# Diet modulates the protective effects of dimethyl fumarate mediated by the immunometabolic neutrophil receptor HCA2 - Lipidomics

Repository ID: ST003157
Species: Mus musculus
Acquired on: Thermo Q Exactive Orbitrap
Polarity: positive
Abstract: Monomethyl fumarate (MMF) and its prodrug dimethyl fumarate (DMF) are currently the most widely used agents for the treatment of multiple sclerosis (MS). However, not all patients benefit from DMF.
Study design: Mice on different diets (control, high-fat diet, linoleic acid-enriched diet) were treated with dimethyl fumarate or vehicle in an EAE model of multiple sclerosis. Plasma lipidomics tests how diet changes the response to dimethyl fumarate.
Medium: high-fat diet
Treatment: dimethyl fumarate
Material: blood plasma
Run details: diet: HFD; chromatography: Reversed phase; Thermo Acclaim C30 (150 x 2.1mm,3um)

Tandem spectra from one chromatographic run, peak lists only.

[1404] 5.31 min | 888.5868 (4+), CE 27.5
309.2798,1000
310.2832,204
328.9364,72
508.3099,94
615.1321,70
671.8429,75

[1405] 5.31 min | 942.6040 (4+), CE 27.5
309.2791,505
310.2819,88
555.9911,107
822.6609,112
889.4102,119
942.6115,1000
2251.2427,125
2337.1985,144

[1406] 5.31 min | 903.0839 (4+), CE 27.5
283.1752,93
309.2793,1000
310.2830,220
342.4673,79
521.2996,108
825.8540,128
2811.2227,148

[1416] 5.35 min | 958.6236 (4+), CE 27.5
283.1730,72
284.4226,51
300.7085,49
307.2640,68
309.2797,1000
310.2829,285
333.1320,56
352.4375,54
371.2272,62
460.3084,49
508.1781,73
643.8091,68
1592.1860,79

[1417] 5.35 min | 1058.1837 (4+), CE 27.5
309.2797,1000
309.7893,130
310.2835,290
357.6027,123
386.2989,144
475.0074,151
508.2656,145
594.5173,133
679.3666,143
732.7437,167

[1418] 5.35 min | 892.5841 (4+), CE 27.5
300.9991,90
307.2637,126
309.2802,1000
310.2856,155
316.1396,89
375.1994,99
1155.5277,114
2685.1995,152

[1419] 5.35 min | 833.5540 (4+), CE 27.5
236.6445,44
262.0126,52
283.1747,64
307.2639,71
309.2791,1000
310.2828,183
507.4796,62
614.3766,53
759.5524,66
1719.6914,70
2915.9944,99

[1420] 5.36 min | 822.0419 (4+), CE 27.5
225.8996,91
283.2628,99
307.2651,127
309.2804,1000
310.2826,104
310.6173,114
353.5038,123
373.8163,95
397.3422,109
490.1575,105
780.6970,113
1774.7544,140
2257.0544,158
2624.4294,172

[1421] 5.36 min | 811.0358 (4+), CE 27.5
307.2652,140
309.2802,1000
310.2823,186
364.8813,87
367.3478,91
591.7090,88
877.0853,97
985.9718,129
1116.4304,115
1165.4354,115
2059.0190,113

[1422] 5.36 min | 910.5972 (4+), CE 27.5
276.5890,67
301.1084,66
309.2792,1000
310.2833,133
461.1735,68
537.6293,78
646.0729,84
951.3308,94
1120.9677,88
1246.0222,97
2121.9321,101

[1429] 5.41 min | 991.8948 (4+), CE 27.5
309.2794,1000
310.2837,136
327.2033,54
343.5169,46
371.2310,55
394.3279,46
415.2558,66
456.7796,46
508.2278,66
671.5527,73
1633.2516,70
2593.7979,68
2599.8384,73
3123.4080,85

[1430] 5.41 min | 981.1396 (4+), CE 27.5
283.1746,54
309.2795,1000
310.2835,222
371.2295,66
593.4628,50
611.9570,52
679.7065,55
945.2953,76
1593.0836,79
1593.4890,62
1645.6014,69
2129.5720,77

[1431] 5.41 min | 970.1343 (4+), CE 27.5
309.2793,1000
309.5433,47
310.2828,207
415.2549,56
459.2796,57
556.6359,61
825.3073,61
1487.1469,66

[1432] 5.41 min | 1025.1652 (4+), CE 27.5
307.2678,95
309.2794,1000
310.2856,218
405.9453,86
426.1477,81
459.2859,94
577.7874,83
750.2892,99
1212.9231,109
2045.8020,102
2367.7312,106

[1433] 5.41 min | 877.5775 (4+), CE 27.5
303.4643,47
307.2650,64
309.2794,1000
310.2831,164
318.9244,48
322.2857,42
630.8057,52
1037.8530,70
3065.9360,74

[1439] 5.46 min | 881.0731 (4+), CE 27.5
262.2579,97
283.2644,163
300.6024,103
306.1819,104
309.2794,1000
310.2834,151
315.6766,107
420.7413,120
510.7650,142
612.9895,136
1310.2012,145
1596.0991,265
1968.7032,182
2607.9883,194

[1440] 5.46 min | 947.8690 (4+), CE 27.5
283.1745,74
309.2796,1000
310.2825,185
427.4184,61
482.1003,60
508.3415,71
840.4362,76
920.5223,91
1247.2892,78
1419.4862,78
2700.6091,76

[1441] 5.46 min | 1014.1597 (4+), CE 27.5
307.9185,55
309.2798,1000
310.2518,55
310.2835,249
334.6703,50
449.1691,53
760.5250,72
890.0672,72
2300.8916,86

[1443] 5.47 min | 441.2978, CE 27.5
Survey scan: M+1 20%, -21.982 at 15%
68.0619,212
91.9536,809
122.0220,271
315.1595,397
415.3134,278
441.2997,1000

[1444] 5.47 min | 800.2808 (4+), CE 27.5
233.7289,71
283.2640,89
307.2651,99
309.2795,1000
310.2823,150
314.1703,72
354.5944,86
506.7678,72
708.4209,87
1171.8975,109
1420.8905,113

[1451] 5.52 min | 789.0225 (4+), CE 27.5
309.2801,1000
310.2823,246
334.9809,91
2119.6128,128
2659.4446,126

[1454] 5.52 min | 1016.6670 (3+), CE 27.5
214.5812,136
254.4033,112
275.0305,106
281.4581,108
304.6944,117
307.2650,158
309.2797,1000
450.2819,128
1128.3326,149
1227.1362,169
1511.7999,171
1516.8849,160
2713.6890,207

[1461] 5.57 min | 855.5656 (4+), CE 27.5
309.2800,1000
310.2834,200
408.3473,49
426.9708,55
691.5051,52
718.9655,56
1686.5709,68

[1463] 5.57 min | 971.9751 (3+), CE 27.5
257.1139,117
271.8130,112
277.2277,110
307.2628,304
309.2807,1000
310.2831,184
594.1328,152
1013.0339,176
1257.9351,186
1484.7517,162

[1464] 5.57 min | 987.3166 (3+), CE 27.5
229.1210,108
250.6511,130
251.0644,120
263.2310,108
270.4197,123
307.2640,275
309.2797,1000
310.2816,191
342.1539,130
355.2023,142
613.2191,189
759.7891,174
1287.8070,185
1508.7548,219

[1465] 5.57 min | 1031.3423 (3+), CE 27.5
233.6151,151
254.6050,129
307.2631,310
309.2798,1000
310.2805,286
343.3472,139
364.7489,154
367.7140,140
773.1558,164

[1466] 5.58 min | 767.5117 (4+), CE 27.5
283.1781,103
309.2797,1000
310.2829,129
353.7148,81
639.3420,90
1825.5500,130
1933.1477,109

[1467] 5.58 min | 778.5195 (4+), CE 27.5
309.2802,1000
310.2833,137
671.2059,140
684.1372,138
686.5644,124
961.5862,128
1184.4594,166
1656.7439,144
1781.3049,132
2023.5017,146
2971.1616,171

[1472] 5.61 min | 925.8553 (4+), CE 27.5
274.9992,41
283.1747,74
283.2617,46
301.6087,46
309.2796,1000
310.2829,207
327.2036,55
337.2743,151
459.2821,55
565.7809,56
1169.2589,66
3676.4578,71

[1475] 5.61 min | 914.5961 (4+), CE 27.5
256.3301,52
283.2676,65
307.2619,67
309.2798,1000
310.2836,172
331.2846,53
517.5502,75
1586.9851,93
2174.9604,91
2438.3152,102

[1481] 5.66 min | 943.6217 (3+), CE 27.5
200.0309,45
307.2649,73
309.2795,1000
310.2827,195
454.2415,60
491.6820,63
531.7665,76
675.1022,73
1066.5264,84
1144.6215,83
1229.4225,78
1297.6378,94

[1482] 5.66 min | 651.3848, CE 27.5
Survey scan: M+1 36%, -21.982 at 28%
53.0487,40
53.0664,47
62.9823,70
75.8738,55
77.0851,49
91.9519,181
104.9926,80
181.1020,57
223.0197,64
242.7267,51
357.9463,71
449.0897,56
651.3864,1000

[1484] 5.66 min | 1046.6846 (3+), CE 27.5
248.8666,87
279.4358,102
307.2621,101
309.2804,1000
310.2832,158
496.7787,127
508.2059,183
1592.5955,156
1761.2390,184
2593.5430,166

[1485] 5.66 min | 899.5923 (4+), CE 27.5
309.2801,1000
310.2842,156
331.1746,54
335.7054,58
392.4765,53
432.3185,63
609.9508,67
642.0770,64
814.1090,77

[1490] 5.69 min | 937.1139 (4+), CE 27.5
283.1783,57
309.2791,1000
310.2406,39
310.2834,169
327.2012,86
438.0167,61
651.3882,63
679.7549,51
811.4803,56
849.8282,61
1008.5435,58
1131.7573,63
2730.8960,68

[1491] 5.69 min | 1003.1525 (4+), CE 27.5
307.2637,91
309.2796,1000
310.2825,249
327.2017,75
354.8089,61
579.3301,62
773.4681,69
950.7198,75
1694.6732,79

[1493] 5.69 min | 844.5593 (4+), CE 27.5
283.2639,57
297.5131,43
309.2795,1000
310.2836,166
314.2132,36
453.6262,49
508.2080,46
557.0875,51
569.4827,48
762.4600,50
785.4683,70
970.6342,61
1014.7162,52
1137.8900,56
1649.7103,57
1699.4302,55
1803.3453,66
1882.4080,59

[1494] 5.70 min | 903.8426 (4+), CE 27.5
309.2795,1000
310.2835,136
381.4268,56
415.2536,63
508.2504,78
677.4669,77
1835.5685,82
1836.2400,80

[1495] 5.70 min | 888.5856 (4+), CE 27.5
291.4627,57
309.2795,1000
310.2838,216
374.1251,60
596.2957,74
760.1193,76
769.1014,71
770.4775,79
877.4586,77
1197.0367,77
1263.3918,81
1312.5999,77
1540.6477,85
2646.8252,81

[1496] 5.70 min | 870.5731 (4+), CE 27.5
260.5300,75
296.1095,86
309.2793,1000
310.2824,228
385.4326,80
450.6359,91
1703.4579,141

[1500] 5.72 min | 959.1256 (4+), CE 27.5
286.4673,35
307.2643,60
309.2798,1000
310.2822,232
338.9101,43
371.2296,66
1103.6522,47
1219.7102,52
1706.5833,54

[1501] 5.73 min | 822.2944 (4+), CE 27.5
281.2965,35
307.2639,54
309.2796,1000
310.2837,154
330.1697,47
569.4327,48
639.4887,56
804.5587,64
840.9852,53
2282.1497,59
3187.2993,69

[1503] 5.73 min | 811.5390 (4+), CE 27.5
226.4963,29
283.2636,37
309.2795,1000
310.2831,161
366.5950,32
398.7967,37
477.2682,36
583.4389,42
1556.8527,55

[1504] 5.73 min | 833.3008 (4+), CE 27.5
309.2798,1000
310.2830,115
325.6762,45
352.9306,48
468.4442,50
514.9569,63
1001.6826,91
1264.8053,74

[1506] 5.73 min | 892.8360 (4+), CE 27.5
283.2641,130
291.5954,53
309.2791,1000
310.2833,187
327.1980,60
765.1437,68
826.9658,85
2374.5134,88

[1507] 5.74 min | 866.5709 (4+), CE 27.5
309.2798,1000
310.2837,251
376.5767,55
382.7061,45
725.5928,57
1092.5983,63
1605.9950,59
1755.4261,66

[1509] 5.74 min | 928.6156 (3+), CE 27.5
226.6121,95
290.6393,96
307.2632,199
309.2790,1000
310.2837,197
315.8263,121
631.6193,137
757.7532,126
1132.9874,125
1204.6917,144
2573.2910,211

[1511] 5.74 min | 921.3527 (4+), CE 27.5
262.2988,89
281.3682,113
283.2621,107
309.2788,1000
338.4574,143
392.6531,118
533.5636,128
970.3525,134
1596.8237,143
2562.5332,176
2925.7754,206
3274.9700,166
3369.7952,188

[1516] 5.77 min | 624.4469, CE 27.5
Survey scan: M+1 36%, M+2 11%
74.8883,368
91.9485,1000
91.9544,744
483.0752,509

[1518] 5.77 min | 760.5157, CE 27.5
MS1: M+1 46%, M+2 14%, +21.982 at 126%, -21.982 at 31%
89.0602,30
91.9537,62
148.0043,1000
184.0733,104
218.1179,22
376.9566,24
395.2598,33
484.2511,44
502.2612,172
520.2672,49

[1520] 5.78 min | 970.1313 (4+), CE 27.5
269.4663,66
309.2794,1000
309.3100,88
310.2831,176
319.0978,89
439.7050,66
482.9368,68
515.1909,78
566.0952,76
2272.7822,110

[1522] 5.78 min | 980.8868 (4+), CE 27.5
309.0258,90
309.2796,1000
310.2808,199
321.2810,97
478.5883,105
508.1869,98
564.3478,117
808.1378,127
1551.1508,119
1708.6370,136
2636.9390,133
3607.0752,159

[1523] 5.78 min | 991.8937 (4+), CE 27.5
309.2797,1000
310.2826,112
415.2560,118
2602.2927,170

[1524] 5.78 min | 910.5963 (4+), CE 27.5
309.2796,1000
310.2840,288
366.5466,73
534.8398,79
663.2296,94
749.9774,83
782.4972,185
1056.5240,93
1597.7488,117
1901.7074,102
2126.3479,122
2152.1353,113

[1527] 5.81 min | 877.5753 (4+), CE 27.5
309.2794,1000
310.2822,232
401.6405,51
402.7763,60
488.5596,57
569.6268,63
682.4001,59
761.1722,74
1598.1382,74
1824.2064,70
3219.5046,78

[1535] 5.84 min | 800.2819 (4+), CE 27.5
237.2286,45
260.0355,54
286.3177,56
309.2795,1000
310.2839,181
385.1823,52
445.2505,50
564.6332,58
1233.2825,65
1961.9337,76
2230.3103,79

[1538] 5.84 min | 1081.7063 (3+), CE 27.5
247.2688,227
283.2634,305
309.2801,1000
422.1781,251
448.6467,249
534.1663,307
2107.0066,370
2354.6821,381
3156.7676,400
3199.3955,504

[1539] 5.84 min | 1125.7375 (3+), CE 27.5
309.2795,1000
309.3114,260
421.9878,280
517.9561,282
525.4362,283
842.2441,367
1263.4845,362
1370.7821,413
1732.1299,367

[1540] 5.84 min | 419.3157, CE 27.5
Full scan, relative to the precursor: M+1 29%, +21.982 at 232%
84.0382,159
91.9515,1000
251.0475,328
307.1113,243
326.1249,177
332.2198,172

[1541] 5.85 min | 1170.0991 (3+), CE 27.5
309.2792,1000
353.4523,299
508.2572,404
659.7119,306
1182.2557,318
